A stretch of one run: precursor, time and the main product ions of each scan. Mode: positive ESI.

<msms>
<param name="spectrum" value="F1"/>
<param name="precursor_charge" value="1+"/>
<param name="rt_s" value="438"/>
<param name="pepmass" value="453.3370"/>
<m_z>295.2425 107.0860 81.0705 119.0859 95.0861 189.1640 161.1326 187.1484 121.1015 163.1484 133.1015 109.1016 147.1169 201.1641 145.1013 135.1169 149.1328 173.1327 215.1800 175.1483 159.1170 407.3327</m_z>
<intensity>100.00 94.19 90.48 75.39 60.11 55.76 50.68 50.44 49.44 48.29 46.63 44.95 40.41 40.19 38.92 35.01 34.42 32.01 28.98 28.52 28.42 26.32</intensity>
</msms>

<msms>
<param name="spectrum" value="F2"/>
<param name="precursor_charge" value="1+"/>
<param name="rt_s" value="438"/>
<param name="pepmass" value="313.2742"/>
<m_z>57.0706 71.0862 85.1017 95.0860 57.0343 81.0704 83.0861 69.0706 109.1014 67.0549 313.2749 97.1016 63.9092 55.0550 123.1170 89.0603 90.0553 218.8686 103.0757</m_z>
<intensity>100.00 75.05 44.73 35.60 30.20 24.12 22.00 21.36 16.36 15.19 10.86 10.24 10.07 8.61 6.79 6.59 6.14 5.63 4.97</intensity>
</msms>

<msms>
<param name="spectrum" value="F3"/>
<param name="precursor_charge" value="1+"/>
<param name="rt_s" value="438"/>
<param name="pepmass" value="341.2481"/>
<m_z>295.2423 119.0858 107.0859 81.0705 187.1483 95.0860 147.1169 161.1326 201.1639 105.0702 189.1639 199.1483 341.2458 121.1014 145.1012 133.1013 173.1325 185.1327 109.1016 163.1483 93.0703 159.1168</m_z>
<intensity>100.00 85.74 54.30 44.90 29.13 27.64 25.63 24.01 22.23 19.82 18.37 17.02 15.65 15.38 15.23 14.75 14.73 13.76 12.78 12.29 12.23 11.51</intensity>
</msms>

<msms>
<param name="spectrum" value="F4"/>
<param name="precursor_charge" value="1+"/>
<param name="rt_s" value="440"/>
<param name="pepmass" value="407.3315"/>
<m_z>187.1480 284.2132 407.3310 295.2421 201.1637 81.0704 185.1325 95.0859 109.1014 159.1168 213.1637 121.1014 215.1795 107.0858 145.1010 189.1639 199.1481 163.1480 173.1324 69.0341 133.1012 135.1169</m_z>
<intensity>100.00 81.30 74.61 71.00 53.08 50.88 48.44 37.06 36.67 27.39 26.20 25.81 25.76 25.15 24.65 24.11 23.63 22.64 22.56 22.17 21.97 21.03</intensity>
</msms>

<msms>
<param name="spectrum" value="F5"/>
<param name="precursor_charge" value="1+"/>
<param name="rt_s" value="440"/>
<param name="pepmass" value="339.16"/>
<m_z>191.0013 176.9858 187.0065 172.9908 205.0170 171.0115 227.0374 159.0114 189.0058 201.0221 169.0321 173.0269 132.9958 167.0164 185.0272 155.0163 156.9958 190.0091 144.9960 174.9905 213.0220 203.0011</m_z>
<intensity>100.00 51.37 36.47 27.51 23.86 22.11 19.02 18.62 17.37 17.35 17.33 16.41 14.71 13.22 12.67 12.31 11.94 11.93 11.79 10.99 10.48 10.37</intensity>
</msms>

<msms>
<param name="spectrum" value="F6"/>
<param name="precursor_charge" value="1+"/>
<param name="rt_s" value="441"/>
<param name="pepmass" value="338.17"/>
<m_z>189.0063 174.9907 185.0116 170.9958 191.0014 169.0166 157.0164 203.0222 199.0274 131.0007 225.0428 167.0372 143.0008 176.9862 171.0321 183.0324 165.0215 187.0072 153.0212 181.0525 201.0062 155.0009</m_z>
<intensity>100.00 61.91 43.46 37.04 33.20 23.86 23.05 22.74 20.57 20.47 20.34 19.26 18.49 17.69 17.63 16.15 14.60 14.12 14.10 12.90 12.36 12.28</intensity>
</msms>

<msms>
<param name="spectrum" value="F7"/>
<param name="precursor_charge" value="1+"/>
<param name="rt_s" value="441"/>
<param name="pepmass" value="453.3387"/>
<m_z>107.0862 119.0862 187.1489 133.1017 229.1959 161.1329 121.1017 189.1645 175.1489 81.0707 295.2426 173.1331 95.0863 163.1487 109.1019 201.1645 151.1124 215.1799 147.1175 63.9083 149.1329 135.1176</m_z>
<intensity>100.00 82.91 78.61 76.27 68.99 64.50 64.01 58.94 56.88 55.57 54.74 54.64 48.54 47.19 45.17 44.68 44.14 43.82 42.87 39.43 35.91 34.89</intensity>
</msms>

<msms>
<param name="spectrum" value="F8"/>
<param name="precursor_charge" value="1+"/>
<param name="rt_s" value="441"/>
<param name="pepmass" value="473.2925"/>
<m_z>237.1129 219.1023 209.0815 159.0770 238.1160 195.1029</m_z>
<intensity>100.00 29.49 19.12 9.04 8.42 6.02</intensity>
</msms>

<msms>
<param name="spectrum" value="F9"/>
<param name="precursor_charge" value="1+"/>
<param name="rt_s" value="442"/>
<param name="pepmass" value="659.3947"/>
<m_z>659.3942 537.3577 63.8884 63.8846 249.1470 538.3615 89.0607 434.2449 433.2348</m_z>
<intensity>100.00 16.88 4.26 3.92 2.51 2.43 0.71 0.69 0.69</intensity>
</msms>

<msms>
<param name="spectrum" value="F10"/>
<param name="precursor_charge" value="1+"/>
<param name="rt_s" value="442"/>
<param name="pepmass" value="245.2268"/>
<m_z>245.2268 133.1015 147.1171 161.1327 119.0859 95.0861 121.1016 81.0705 175.1484 105.0704 107.0861 109.1016 93.0704 149.1328 189.1641 163.1484 91.0546 135.1171 67.0549 57.0706 69.0706 79.0548</m_z>
<intensity>100.00 78.52 71.14 65.28 62.79 60.45 52.69 49.54 48.95 38.35 36.94 35.40 31.69 31.23 31.20 30.05 29.66 28.17 26.05 21.72 18.70 18.37</intensity>
</msms>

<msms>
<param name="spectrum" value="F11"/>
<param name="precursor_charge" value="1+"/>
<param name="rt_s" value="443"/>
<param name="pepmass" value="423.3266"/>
<m_z>165.0909 95.0859 109.1014 121.1012 107.0857 135.1168 81.0704 133.1012 119.0856 147.1169 185.1323 159.1167 161.1323 93.0702 123.1169 149.1323 105.0701 175.1479 69.0705 187.1479 201.1635 189.1637</m_z>
<intensity>100.00 77.73 66.55 57.71 55.76 44.12 41.94 39.36 38.53 34.69 32.69 30.49 30.13 28.81 26.73 23.47 22.50 21.73 21.62 20.10 20.01 19.57</intensity>
</msms>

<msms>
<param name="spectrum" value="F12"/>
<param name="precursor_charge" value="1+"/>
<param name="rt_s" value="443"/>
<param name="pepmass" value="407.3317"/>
<m_z>187.1483 233.1902 175.1481 173.1326 217.1590 95.0860 177.1638 133.1013 163.1482 121.1014 149.1328 107.0859 189.1639 159.1170 81.0704 201.1638 109.1015 119.0858 147.1170 145.1013 215.1793 161.1325</m_z>
<intensity>100.00 85.89 56.64 54.44 53.81 51.32 49.80 45.85 45.26 44.09 38.55 35.64 35.06 34.94 33.20 33.06 30.64 29.05 25.46 25.34 24.11 23.50</intensity>
</msms>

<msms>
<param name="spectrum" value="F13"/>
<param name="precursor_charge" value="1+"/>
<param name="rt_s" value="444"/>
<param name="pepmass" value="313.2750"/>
<m_z>57.0708 71.0864 85.1020 95.0863 57.0344 81.0707 83.0863 109.1018 69.0708 67.0551 313.2752 97.1019 55.0551 89.0605 123.1174 103.0762</m_z>
<intensity>100.00 71.73 47.07 34.74 31.76 23.39 19.54 18.88 18.31 14.31 11.33 9.50 9.22 6.42 5.04 5.00</intensity>
</msms>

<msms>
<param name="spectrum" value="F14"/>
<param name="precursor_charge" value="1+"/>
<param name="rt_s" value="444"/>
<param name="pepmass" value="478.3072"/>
<m_z>283.2040 446.2806 445.2721 164.9854 315.2304 166.9854 284.2072 447.2838 203.0682 463.2830 405.2156 329.1778 314.1749 313.2732</m_z>
<intensity>100.00 89.94 18.69 14.17 12.87 11.96 11.72 11.60 10.97 8.50 4.63 4.44 4.35 4.19</intensity>
</msms>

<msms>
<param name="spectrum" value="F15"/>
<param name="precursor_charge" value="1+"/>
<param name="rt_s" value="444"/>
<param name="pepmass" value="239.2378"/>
<m_z>57.0708 95.0862 71.0864 81.0707 67.0551 85.1019 83.0863 69.0707 109.1018 55.0552 97.1019 89.0604 123.1175 64.0289</m_z>
<intensity>100.00 65.14 60.74 41.04 34.33 26.05 25.93 21.89 20.72 14.93 11.22 5.74 5.16 4.76</intensity>
</msms>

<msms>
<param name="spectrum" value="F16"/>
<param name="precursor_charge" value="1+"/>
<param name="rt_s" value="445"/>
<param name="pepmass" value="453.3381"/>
<m_z>187.1481 107.0859 175.1480 119.0858 133.1013 121.1015 95.0859 189.1638 173.1327 81.0705 229.1950 159.1169 161.1326 295.2419 201.1640 109.1016 147.1166 135.1172 151.1118 215.1792 213.1646 123.1169</m_z>
<intensity>100.00 96.00 84.57 83.69 82.32 79.74 78.61 68.85 66.02 64.75 61.23 60.30 58.64 54.05 53.32 50.10 49.29 49.12 48.83 48.07 42.55 41.94</intensity>
</msms>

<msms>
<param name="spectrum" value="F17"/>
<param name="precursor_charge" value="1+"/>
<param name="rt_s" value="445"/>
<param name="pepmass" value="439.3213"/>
<m_z>165.0912 95.0861 109.1016 81.0705 107.0860 205.1226 121.1015 147.1171 135.1171 119.0860 203.1800 133.1015 93.0706 189.1640 69.0707 161.1327 123.1169 149.1326 159.1169 175.1482 187.1482 163.1482</m_z>
<intensity>100.00 39.53 34.72 30.93 30.93 26.34 25.68 23.08 22.88 21.19 19.98 19.95 18.98 18.23 17.26 16.92 15.08 14.65 14.23 12.85 12.84 12.71</intensity>
</msms>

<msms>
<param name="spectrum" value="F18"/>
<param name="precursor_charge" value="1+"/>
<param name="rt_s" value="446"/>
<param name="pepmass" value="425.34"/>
<m_z>205.1589 95.0860 109.1016 121.1015 107.0860 81.0705 135.1170 123.1172 425.3450 133.1014 161.1328 185.1325 149.1328 147.1169 119.0858 163.1482 175.1485 187.1486 217.1592 203.1432 203.1797 137.1325</m_z>
<intensity>100.00 85.69 72.12 52.25 49.78 47.61 46.44 39.50 36.40 34.67 31.69 31.67 31.01 29.74 29.03 28.17 25.73 25.20 24.63 24.32 23.89 23.68</intensity>
</msms>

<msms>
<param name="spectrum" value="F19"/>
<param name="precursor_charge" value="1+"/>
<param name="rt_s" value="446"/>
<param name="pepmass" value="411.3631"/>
<m_z>137.1327 95.0860 81.0705 109.1016 149.1327 135.1170 123.1171 121.1015 107.0860 163.1483 147.1170 161.1326 69.0706 175.1484 119.0857 133.1014 191.1795 189.1639 93.0704 173.1329 85.0654 83.0861</m_z>
<intensity>100.00 91.41 66.65 45.36 38.94 35.52 34.42 31.03 26.34 20.39 20.02 15.53 14.70 14.58 14.06 14.01 13.16 11.91 11.74 11.33 11.04 10.52</intensity>
</msms>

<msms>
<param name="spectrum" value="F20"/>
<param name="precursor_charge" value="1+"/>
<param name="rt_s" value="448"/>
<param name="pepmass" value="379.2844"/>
<m_z>81.0704 95.0859 67.0549 109.1014 93.0703 69.0705 123.1170 83.0860 121.1014 79.0548 107.0859 55.0550 133.1012 91.0546 97.1016 119.0858 135.1168 105.0701 161.1324 57.0706 137.1323 147.1167</m_z>
<intensity>100.00 99.95 81.88 45.02 28.64 27.03 20.32 18.96 18.02 17.99 17.85 14.95 11.88 11.29 10.20 10.09 9.07 8.74 8.53 8.20 8.11 7.97</intensity>
</msms>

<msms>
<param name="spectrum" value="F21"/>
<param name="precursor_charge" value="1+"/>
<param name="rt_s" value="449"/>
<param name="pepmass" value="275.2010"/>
<m_z>229.1953 187.1483 159.1169 173.1326 230.1987 275.2010 119.0858 121.1014</m_z>
<intensity>100.00 17.15 11.10 8.94 8.92 6.41 5.93 5.73</intensity>
</msms>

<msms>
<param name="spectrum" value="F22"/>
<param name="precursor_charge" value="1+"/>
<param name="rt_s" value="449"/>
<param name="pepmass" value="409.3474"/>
<m_z>203.1796 95.0860 135.0806 109.1015 121.1014 163.1481 107.0859 149.1326 175.1482 189.1638 187.1482 81.0705 205.1588 133.1013 147.1168 175.1120 119.0858 177.1639 161.1325 135.1169 163.1117 105.0703</m_z>
<intensity>100.00 81.25 55.76 50.34 46.36 43.70 43.38 42.43 42.16 39.67 39.01 35.86 33.86 32.32 31.10 30.86 30.15 29.74 27.76 27.54 25.83 21.12</intensity>
</msms>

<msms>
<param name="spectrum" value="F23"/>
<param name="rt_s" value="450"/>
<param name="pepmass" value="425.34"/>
<m_z>205.1588 95.0859 425.3421 81.0704 109.1015 121.1013 107.0859 133.1013 187.1485 135.1169 206.1624 161.1326 119.0858 147.1168 69.0705 201.1640 219.1746 67.0549 123.1170 177.1639 149.1326 159.1168</m_z>
<intensity>100.00 18.98 15.78 14.38 13.54 11.87 10.79 10.72 10.57 9.42 8.87 8.69 8.15 7.94 7.68 7.68 7.56 7.18 6.96 6.90 6.83 6.46</intensity>
</msms>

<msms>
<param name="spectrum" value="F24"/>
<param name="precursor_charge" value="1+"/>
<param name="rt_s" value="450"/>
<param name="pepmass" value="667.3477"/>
<m_z>209.0807 237.1119 291.1588 167.0702 219.1012 315.1590 191.0701 238.1153 195.1012 210.0838 273.1493</m_z>
<intensity>100.00 93.12 25.66 24.23 20.63 9.09 8.94 6.13 6.07 5.29 4.28</intensity>
</msms>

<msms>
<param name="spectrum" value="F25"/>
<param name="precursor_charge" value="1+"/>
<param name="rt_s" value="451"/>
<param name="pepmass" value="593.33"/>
<m_z>449.2361 451.2517 447.2207 482.2335 491.2700 468.2551 434.2117 450.2409 469.2620 465.2304 448.2255 463.2527 452.2581 436.2260 467.2445 483.2318 297.1162 432.1967 495.2415 299.1309 492.2761 433.2032</m_z>
<intensity>100.00 94.97 75.78 69.48 62.35 37.60 31.62 24.76 22.80 19.90 17.29 15.30 13.04 12.12 11.58 11.33 10.53 10.39 10.08 10.01 9.25 8.89</intensity>
</msms>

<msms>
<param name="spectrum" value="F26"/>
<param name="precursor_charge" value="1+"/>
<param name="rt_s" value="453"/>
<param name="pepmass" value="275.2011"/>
<m_z>229.1961 187.1490 159.1175 173.1332 275.2015 230.1998 119.0863 121.1018 107.0863 147.1174 133.1021 95.0862 123.0813</m_z>
<intensity>100.00 16.82 10.13 9.88 9.01 8.59 8.25 7.32 4.94 4.69 4.54 4.08 4.04</intensity>
</msms>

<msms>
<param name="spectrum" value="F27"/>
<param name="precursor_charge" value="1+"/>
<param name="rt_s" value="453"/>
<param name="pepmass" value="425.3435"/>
<m_z>205.1595 95.0862 109.1018 121.1018 107.0862 187.1487 133.1016 135.1172 147.1174 191.1437 81.0707 161.1329 425.3419 201.1643 203.1801 123.1174 69.0707 149.1330 145.1018 159.1175 63.9826 217.1952</m_z>
<intensity>100.00 43.73 37.30 29.30 27.69 25.32 24.68 24.38 23.69 23.56 22.74 20.87 20.68 19.24 18.88 18.46 16.97 16.82 16.44 16.10 15.93 15.69</intensity>
</msms>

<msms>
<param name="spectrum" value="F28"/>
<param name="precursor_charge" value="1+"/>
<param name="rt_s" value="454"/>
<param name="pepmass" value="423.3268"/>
<m_z>205.1589 187.1482 423.3245 95.0860 201.1637 109.1015 203.1432 121.1014 219.1745 133.1014 119.0857 107.0859 159.1168 175.1483 173.1325 135.1170 147.1169 217.1589 177.1638 81.0705 161.1324 189.1639</m_z>
<intensity>100.00 29.83 29.79 23.89 21.61 19.01 16.74 16.69 16.13 15.60 15.34 14.90 14.82 14.39 14.09 14.01 13.88 13.28 12.18 12.05 11.08 10.53</intensity>
</msms>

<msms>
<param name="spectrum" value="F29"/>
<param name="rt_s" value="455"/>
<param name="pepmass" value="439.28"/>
<m_z>133.1026 201.1658 95.0869 159.1183 109.1025 121.1025 175.1498 107.0869 161.1340 135.1180 147.1182 219.1762 119.0869 187.1500 173.1342 123.1182 81.0712 203.1816 215.1817 189.1657 149.1340 145.1026</m_z>
<intensity>100.00 54.49 45.68 44.43 43.60 42.36 34.91 34.72 33.64 30.57 29.00 28.81 27.56 26.88 25.76 24.80 23.96 23.55 23.54 23.49 20.85 20.43</intensity>
</msms>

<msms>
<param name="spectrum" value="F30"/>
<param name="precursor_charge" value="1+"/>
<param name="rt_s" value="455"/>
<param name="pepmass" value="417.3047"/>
<m_z>81.0712 95.0869 93.0713 109.1026 67.0556 79.0556 133.1028 417.3032 107.0870 145.1026 159.1184 119.0870 105.0713 381.2829 121.1027 173.1345 147.1184 131.0870 135.1184 69.0711 183.1189 55.0555</m_z>
<intensity>100.00 91.06 73.14 62.01 56.84 52.34 52.10 47.29 46.58 43.24 42.82 42.77 41.28 41.19 39.77 37.48 36.50 35.82 32.13 29.42 29.15 26.78</intensity>
</msms>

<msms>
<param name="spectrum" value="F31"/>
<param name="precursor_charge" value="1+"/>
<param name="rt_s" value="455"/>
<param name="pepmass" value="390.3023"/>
<m_z>149.0248 187.1503 308.2984 89.0611 390.2991 57.0711 71.0868 95.0870 133.1027 189.1655 121.1027 145.1025 109.1025 188.1536 119.0869 69.0713 93.0716 107.0872 83.0116 159.1182 175.1498 135.1181</m_z>
<intensity>100.00 45.53 32.23 28.42 27.22 23.63 23.58 21.66 21.00 19.25 17.63 9.00 7.79 7.54 7.43 6.82 6.68 6.68 6.61 5.76 5.60 5.22</intensity>
</msms>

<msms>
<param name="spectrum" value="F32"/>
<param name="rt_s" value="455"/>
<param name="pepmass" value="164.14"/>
<m_z>113.9646 72.9381 131.9751 90.9486</m_z>
<intensity>100.00 26.16 26.06 10.74</intensity>
</msms>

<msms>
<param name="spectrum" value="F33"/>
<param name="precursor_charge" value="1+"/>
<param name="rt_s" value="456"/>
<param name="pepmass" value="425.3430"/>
<m_z>179.1432 161.1327 121.1015 95.0860 119.0859 109.1016 137.0963 135.1170 187.1483 107.0859 133.1014 159.1170 147.1170 81.0705 93.0705 71.0498 145.1014 137.1326 201.1640 173.1326 175.1486 64.0574</m_z>
<intensity>100.00 81.93 78.86 74.41 61.08 58.54 57.52 55.62 52.44 50.73 36.28 34.52 33.13 25.81 23.54 23.25 23.19 22.34 21.86 21.72 21.64 21.02</intensity>
</msms>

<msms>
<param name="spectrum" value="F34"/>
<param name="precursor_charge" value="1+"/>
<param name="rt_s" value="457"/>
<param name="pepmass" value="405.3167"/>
<m_z>187.1484 185.1328 199.1485 201.1640 171.1172 145.1014 183.1171 95.0861 121.1016 107.0861 109.1016 157.1013 81.0705 213.1644 253.1953 159.1171 177.1639 135.1170 133.1015 175.1483 251.1795 119.0860</m_z>
<intensity>100.00 86.28 72.51 36.69 30.52 29.44 26.98 19.03 18.25 16.11 15.38 14.20 13.48 13.43 12.68 11.85 11.26 10.47 10.40 10.34 9.90 9.72</intensity>
</msms>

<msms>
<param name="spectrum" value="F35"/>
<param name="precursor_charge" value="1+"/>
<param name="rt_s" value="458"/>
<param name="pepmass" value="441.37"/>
<m_z>95.0861 109.1016 121.1015 107.0860 135.1170 81.0705 133.1014 147.1170 187.1484 119.0859 149.1327 161.1327 189.1641 123.1171 203.1796 175.1483 69.0706 159.1171 93.0705 177.1640 163.1486 105.0703</m_z>
<intensity>100.00 74.07 73.39 57.42 54.83 51.66 45.21 45.14 44.97 44.41 40.80 37.33 36.25 35.33 32.79 30.57 29.91 28.71 27.08 26.76 25.15 24.55</intensity>
</msms>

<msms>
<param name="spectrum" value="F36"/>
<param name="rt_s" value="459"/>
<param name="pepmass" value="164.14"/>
<m_z>164.1437 113.9641 72.9379 131.9746 90.9483</m_z>
<intensity>100.00 67.14 16.67 16.42 7.63</intensity>
</msms>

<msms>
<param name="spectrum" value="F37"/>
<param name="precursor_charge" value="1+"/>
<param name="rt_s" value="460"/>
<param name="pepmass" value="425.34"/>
<m_z>95.0861 109.1017 121.1015 107.0860 135.1172 81.0706 133.1015 161.1326 187.1484 119.0858 159.1172 179.1433 123.1174 175.1485 201.1642 149.1326 145.1016 93.0704 147.1170 137.0964 189.1640 205.1592</m_z>
<intensity>100.00 79.54 76.71 62.65 59.52 57.32 55.03 53.76 45.83 44.14 41.58 37.48 36.08 35.86 34.94 33.11 31.47 31.35 31.30 30.22 27.27 27.08</intensity>
</msms>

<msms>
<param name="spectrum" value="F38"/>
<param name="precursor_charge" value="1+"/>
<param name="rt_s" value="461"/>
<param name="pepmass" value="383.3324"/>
<m_z>109.1016 95.0861 121.1015 149.1328 135.1171 107.0860 81.0705 123.1172 147.1170 161.1326 147.0807 119.0859 133.1015 93.0705 191.1796 163.1483 383.3311 159.1169 175.1482 205.1954 67.0550 105.0704</m_z>
<intensity>100.00 97.31 69.78 69.68 63.23 54.54 54.00 44.92 41.60 40.43 37.79 37.23 35.28 35.01 34.89 26.66 26.32 25.20 23.84 22.58 20.57 20.48</intensity>
</msms>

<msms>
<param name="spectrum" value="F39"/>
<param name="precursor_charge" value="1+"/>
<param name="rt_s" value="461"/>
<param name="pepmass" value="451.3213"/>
<m_z>95.0859 107.0859 451.3226 149.1325 121.1013 123.1170 109.1015 167.1431 81.0704 199.1117 433.3099 93.0704 297.1846 69.0705 135.1167 215.1795 255.1741 147.1169 137.1325 133.1012 119.0857 89.0602</m_z>
<intensity>100.00 83.30 75.78 74.80 74.07 71.24 64.65 58.89 56.79 54.10 53.66 51.90 40.50 40.31 37.60 35.52 33.13 32.59 31.71 30.76 29.27 27.49</intensity>
</msms>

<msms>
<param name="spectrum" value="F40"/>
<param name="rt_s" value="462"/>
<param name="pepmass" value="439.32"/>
<m_z>203.1793 95.0859 219.1742 191.1793 189.1637 109.1014 133.1011 121.1013 147.1167 135.1167 107.0858 177.1636 119.0856 81.0703 161.1322 175.1480 149.1325 123.1170 201.1639 137.1324 165.0907 163.1478</m_z>
<intensity>100.00 43.12 41.38 33.86 31.15 29.61 26.15 24.93 22.49 22.44 22.18 20.61 19.36 18.93 18.16 15.01 14.75 14.51 12.73 12.29 11.27 10.93</intensity>
</msms>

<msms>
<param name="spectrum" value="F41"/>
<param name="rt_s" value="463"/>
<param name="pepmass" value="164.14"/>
<m_z>164.1435 113.9640 72.9378 131.9744 147.0441 90.9482</m_z>
<intensity>100.00 80.32 20.92 19.93 9.52 8.35</intensity>
</msms>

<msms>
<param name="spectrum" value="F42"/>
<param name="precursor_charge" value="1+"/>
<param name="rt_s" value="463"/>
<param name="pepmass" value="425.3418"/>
<m_z>109.1015 95.0860 121.1015 107.0859 135.1170 161.1325 239.1796 133.1014 147.1170 81.0704 187.1484 119.0858 123.1170 159.1171 149.1328 145.1012 69.0706 163.1482 175.1484 137.1325 135.0807 93.0704</m_z>
<intensity>100.00 90.43 83.64 68.75 59.96 56.88 56.54 55.81 54.35 53.22 51.46 48.61 42.99 41.11 39.99 38.77 33.52 33.18 32.71 32.50 31.91 31.35</intensity>
</msms>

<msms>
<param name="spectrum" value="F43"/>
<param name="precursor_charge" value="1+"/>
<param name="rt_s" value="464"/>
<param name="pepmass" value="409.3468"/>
<m_z>95.0859 121.1013 107.0858 109.1014 147.1167 81.0703 135.1169 133.1012 161.1323 149.1323 119.0857 175.1480 163.1480 123.1169 177.1636 203.1792 173.1324 137.1325 217.1947 189.1636 93.0702 85.0652</m_z>
<intensity>100.00 74.61 68.60 66.75 47.17 43.14 43.02 40.04 38.70 37.70 31.88 31.13 29.69 29.64 27.29 27.20 27.08 26.00 24.02 23.30 22.77 22.67</intensity>
</msms>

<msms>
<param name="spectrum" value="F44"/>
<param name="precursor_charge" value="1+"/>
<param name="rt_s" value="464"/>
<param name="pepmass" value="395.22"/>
<m_z>98.0969 311.1173 189.0057 174.9901 173.0107 158.9951 116.9722 182.1540 177.0055 185.0108 170.9949 145.0157 199.0268 116.9846 131.0004 181.0524 187.0264 167.0364 203.0215 157.0158 195.0680 191.0213</m_z>
<intensity>100.00 50.20 36.74 35.21 31.37 24.82 21.53 16.28 15.99 13.92 11.98 11.50 10.67 10.60 10.42 9.23 8.07 7.14 6.96 5.70 5.65 4.97</intensity>
</msms>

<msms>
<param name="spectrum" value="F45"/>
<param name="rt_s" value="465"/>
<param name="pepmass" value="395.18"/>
<m_z>98.0967 311.1170 174.9898 189.0054 173.0105 158.9949 116.9720 185.0106 177.0055 170.9946 182.1538 116.9844 199.0261 145.0155 131.0001 181.0518 187.0261 203.0210 209.0836 167.0363 157.0153 195.0677</m_z>
<intensity>100.00 49.73 43.58 42.38 41.55 30.08 24.07 17.61 17.26 16.14 15.54 13.84 13.68 13.16 11.66 11.38 11.27 10.55 8.67 8.64 7.46 7.37</intensity>
</msms>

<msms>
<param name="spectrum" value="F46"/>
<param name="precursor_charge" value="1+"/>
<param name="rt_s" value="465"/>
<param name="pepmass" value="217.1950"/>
<m_z>217.1947 161.1322 109.1013 147.1166 95.0858 133.1012 121.1012 119.0855 107.0857 105.0700 123.1168 81.0703 175.1480 69.0704 159.1166 135.1167 93.0703 162.1390 83.0860 199.1474 67.0548 55.0549</m_z>
<intensity>100.00 86.33 72.71 72.31 70.12 54.35 53.66 51.86 49.88 36.33 32.37 26.93 24.17 21.62 21.31 19.56 16.86 11.03 10.60 9.98 9.63 9.28</intensity>
</msms>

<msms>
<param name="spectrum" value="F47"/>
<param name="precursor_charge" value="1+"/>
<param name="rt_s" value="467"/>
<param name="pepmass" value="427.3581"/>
<m_z>95.0858 109.1014 121.1013 107.0858 177.1637 81.0704 135.1170 133.1011 147.1166 149.1324 123.1171 161.1323 203.1791 173.1323 137.1322 119.0854 163.1483 191.1427 85.0653 217.1952 93.0704 175.1476</m_z>
<intensity>100.00 74.07 57.32 55.52 50.44 41.21 40.01 39.18 38.31 37.08 32.52 31.96 31.30 31.27 29.98 27.32 27.05 25.81 25.61 24.18 21.66 21.06</intensity>
</msms>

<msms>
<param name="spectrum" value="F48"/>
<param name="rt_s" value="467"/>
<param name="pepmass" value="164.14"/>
<m_z>164.1433 113.9639 72.9377 131.9742 90.9481</m_z>
<intensity>100.00 93.12 25.81 20.34 8.23</intensity>
</msms>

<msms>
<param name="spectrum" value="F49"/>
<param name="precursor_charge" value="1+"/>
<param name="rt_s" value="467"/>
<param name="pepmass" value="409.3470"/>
<m_z>95.0859 177.1637 121.1013 107.0858 203.1793 109.1014 149.1324 81.0704 205.1585 147.1168 175.1481 133.1012 163.1480 189.1636 135.1168 119.0856 161.1323 123.1169 93.0703 187.1481 69.0704 137.1325</m_z>
<intensity>100.00 73.78 71.88 69.68 69.19 68.02 63.48 45.56 45.53 43.31 40.80 39.77 37.04 35.18 33.28 32.50 32.35 27.47 26.59 26.46 23.50 20.00</intensity>
</msms>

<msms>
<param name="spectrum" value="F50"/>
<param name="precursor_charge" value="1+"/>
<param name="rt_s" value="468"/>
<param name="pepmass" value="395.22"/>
<m_z>98.0969 311.1175 182.1541 189.0058 173.0108 174.9902 63.9480 312.1207 158.9949 116.9722 177.0053</m_z>
<intensity>100.00 54.59 16.08 9.58 7.95 7.95 5.25 4.88 4.47 4.21 4.09</intensity>
</msms>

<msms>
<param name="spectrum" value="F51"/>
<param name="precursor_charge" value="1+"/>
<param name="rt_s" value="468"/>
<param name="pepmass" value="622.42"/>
<m_z>209.0811 369.2065 370.2098 223.0967 210.0843 383.2220 121.1016 109.1015 343.1906 147.1169 95.0861 119.0859 351.1957 384.2252 107.0860 357.2068 197.0810 135.1171 381.2068</m_z>
<intensity>100.00 65.28 23.24 15.36 13.56 12.70 6.21 4.96 4.93 4.90 4.85 4.62 4.61 4.57 4.47 4.46 4.46 4.32 4.22</intensity>
</msms>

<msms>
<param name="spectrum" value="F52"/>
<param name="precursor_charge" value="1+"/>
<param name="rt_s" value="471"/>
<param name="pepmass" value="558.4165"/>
<m_z>452.3880 480.3830 191.1792 104.0707 121.1012 135.1166 177.1636 95.0858 87.0445 163.1480 512.4091 109.1013 203.1792 86.0604 107.0857 64.0187 149.1322 161.1320 81.0702 123.1168 189.1637 481.3859</m_z>
<intensity>100.00 98.44 51.17 51.07 49.93 49.63 46.88 42.87 39.45 38.23 36.67 34.45 32.28 32.25 32.01 31.76 30.88 26.95 25.46 23.73 20.48 16.58</intensity>
</msms>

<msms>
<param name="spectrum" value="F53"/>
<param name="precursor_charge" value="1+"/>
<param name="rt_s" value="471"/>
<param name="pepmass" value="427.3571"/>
<m_z>121.1011 95.0857 107.0856 109.1012 135.1166 81.0702 191.1790 149.1322 147.1166 153.0908 203.1790 161.1321 177.1635 123.1168 163.1476 167.1063 93.0702 133.1010 119.0854 175.1478 69.0703 83.0858</m_z>
<intensity>100.00 79.79 72.56 71.63 62.94 54.98 54.88 53.22 37.52 34.55 31.20 30.91 30.69 30.27 29.10 28.15 25.34 24.72 23.33 22.61 21.56 20.76</intensity>
</msms>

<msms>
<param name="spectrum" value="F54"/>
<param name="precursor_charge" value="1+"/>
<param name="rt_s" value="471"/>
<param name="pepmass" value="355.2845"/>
<m_z>57.0706 71.0862 95.0859 85.1017 81.0704 83.0861 109.1015 67.0549 69.0705 97.1016 123.1170 55.0549 355.2823 63.9867</m_z>
<intensity>100.00 82.42 54.35 47.90 32.06 25.71 24.76 20.24 16.27 13.89 9.34 9.33 8.93 8.45</intensity>
</msms>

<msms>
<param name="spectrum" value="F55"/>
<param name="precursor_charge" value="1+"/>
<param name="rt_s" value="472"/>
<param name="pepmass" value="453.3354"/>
<m_z>95.0858 107.0857 81.0702 121.1011 135.1167 109.1013 191.1790 123.1169 149.1323 69.0704 93.0701 137.1322 367.2633 97.1015 453.3374 187.1480 83.0858 133.1010 89.0600 119.0855 435.3252 147.1164</m_z>
<intensity>100.00 58.89 56.30 54.88 54.59 52.88 51.17 29.74 25.46 25.05 24.46 22.97 19.85 17.96 16.47 15.82 14.84 14.79 14.59 13.70 12.60 11.57</intensity>
</msms>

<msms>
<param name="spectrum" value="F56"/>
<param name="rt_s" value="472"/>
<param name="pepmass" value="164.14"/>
<m_z>164.1437 113.9641 72.9378 131.9746 90.9483</m_z>
<intensity>100.00 86.13 22.91 19.76 8.49</intensity>
</msms>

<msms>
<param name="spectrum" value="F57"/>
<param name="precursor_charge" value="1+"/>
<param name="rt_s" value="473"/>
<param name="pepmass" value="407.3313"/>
<m_z>187.1481 201.1637 145.1011 188.1515 109.1014 159.1167 95.0859 133.1012 189.1637 119.0856 121.1013 107.0859 173.1324</m_z>
<intensity>100.00 21.55 16.00 7.51 6.49 6.21 5.87 5.85 5.39 4.77 4.76 4.40 4.02</intensity>
</msms>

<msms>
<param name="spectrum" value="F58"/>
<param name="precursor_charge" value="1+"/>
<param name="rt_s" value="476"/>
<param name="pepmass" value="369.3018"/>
<m_z>81.0708 95.0863 121.1018 83.0864 109.1019 67.0552 69.0708 107.0864 97.1020 135.1174 93.0708 123.1174 149.1331 369.3002 64.0680 147.1173 55.0552 133.1018 119.0862 161.1338 163.1488 111.1178</m_z>
<intensity>100.00 95.65 57.86 52.25 52.05 50.98 46.39 42.92 41.70 39.48 39.40 30.91 29.44 27.49 26.05 24.40 23.94 23.75 20.17 19.34 18.35 15.61</intensity>
</msms>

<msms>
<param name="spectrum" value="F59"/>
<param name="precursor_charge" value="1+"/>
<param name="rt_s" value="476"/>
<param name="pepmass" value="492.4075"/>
<m_z>81.0708 109.1018 95.0864 67.0552 93.0706 107.0863 69.0708 83.0865 119.0861 105.0707 55.0552 133.1015 121.1020 135.1175 147.1174 145.1026 161.1332 57.0709 91.0556 159.1174 185.1336 397.2630</m_z>
<intensity>100.00 87.01 81.59 69.19 67.24 51.22 47.78 40.11 34.99 32.40 29.37 19.85 17.33 17.13 14.22 13.73 12.96 12.02 11.32 10.69 10.33 9.95</intensity>
</msms>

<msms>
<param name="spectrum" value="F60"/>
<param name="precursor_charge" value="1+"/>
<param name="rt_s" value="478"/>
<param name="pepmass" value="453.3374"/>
<m_z>135.0807 435.3272 95.0861 137.1327 109.1016 81.0706 197.0965 121.1015 135.1170 123.1172 149.1329 215.1068 231.1386 107.0859 99.0446 229.1228 436.3294 133.1016 69.0706 147.1172 119.0858 93.0703</m_z>
<intensity>100.00 93.65 91.26 55.96 52.98 49.85 36.13 36.04 35.42 34.74 34.35 30.86 30.05 28.81 28.47 23.47 23.43 21.45 19.49 19.26 18.80 17.80</intensity>
</msms>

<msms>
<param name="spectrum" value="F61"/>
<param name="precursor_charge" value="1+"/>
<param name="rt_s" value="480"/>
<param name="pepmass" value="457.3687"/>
<m_z>81.0706 95.0862 107.0862 109.1017 69.0707 93.0705 121.1017 119.0860 133.1015 147.1171 135.1172 64.0944 105.0704 161.1328 159.1172 123.1174 67.0552 149.1328 145.1017 55.0550 131.0859 173.1328</m_z>
<intensity>100.00 88.53 82.57 79.44 74.07 62.11 54.88 53.03 48.61 47.75 47.22 37.40 35.45 34.79 32.50 26.90 26.76 25.56 24.85 23.49 19.81 19.01</intensity>
</msms>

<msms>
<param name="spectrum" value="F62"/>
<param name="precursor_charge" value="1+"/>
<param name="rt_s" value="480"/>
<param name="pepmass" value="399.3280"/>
<m_z>95.0862 81.0707 161.1330 109.1018 107.0861 93.0705 121.1018 135.1173 147.1172 133.1017 119.0861 105.0705 69.0707 159.1174 149.1330 57.0707 123.1174 175.1488 145.1017 85.0656 173.1333 296.2955</m_z>
<intensity>100.00 94.97 85.19 78.50 73.52 59.96 55.07 52.96 51.97 51.71 49.51 48.20 45.85 38.87 38.04 34.87 33.89 29.51 28.50 27.33 26.64 24.57</intensity>
</msms>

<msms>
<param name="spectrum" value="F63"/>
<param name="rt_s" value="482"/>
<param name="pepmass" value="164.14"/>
<m_z>113.9645 72.9381 131.9750 90.9486 122.0721 107.0864</m_z>
<intensity>100.00 27.95 19.47 7.04 4.87 4.04</intensity>
</msms>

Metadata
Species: Euphorbiaceae
Mass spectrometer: Q-Exactive Plus
Preparation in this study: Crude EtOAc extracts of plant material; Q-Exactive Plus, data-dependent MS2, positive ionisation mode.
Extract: ethyl acetate
Material: plant crude extract
Setting: New Caledonia
Method: Q-Exactive Plus, ddMS2, positive mode
Title: New Caledonian Euphorbiaceae part1
Accession: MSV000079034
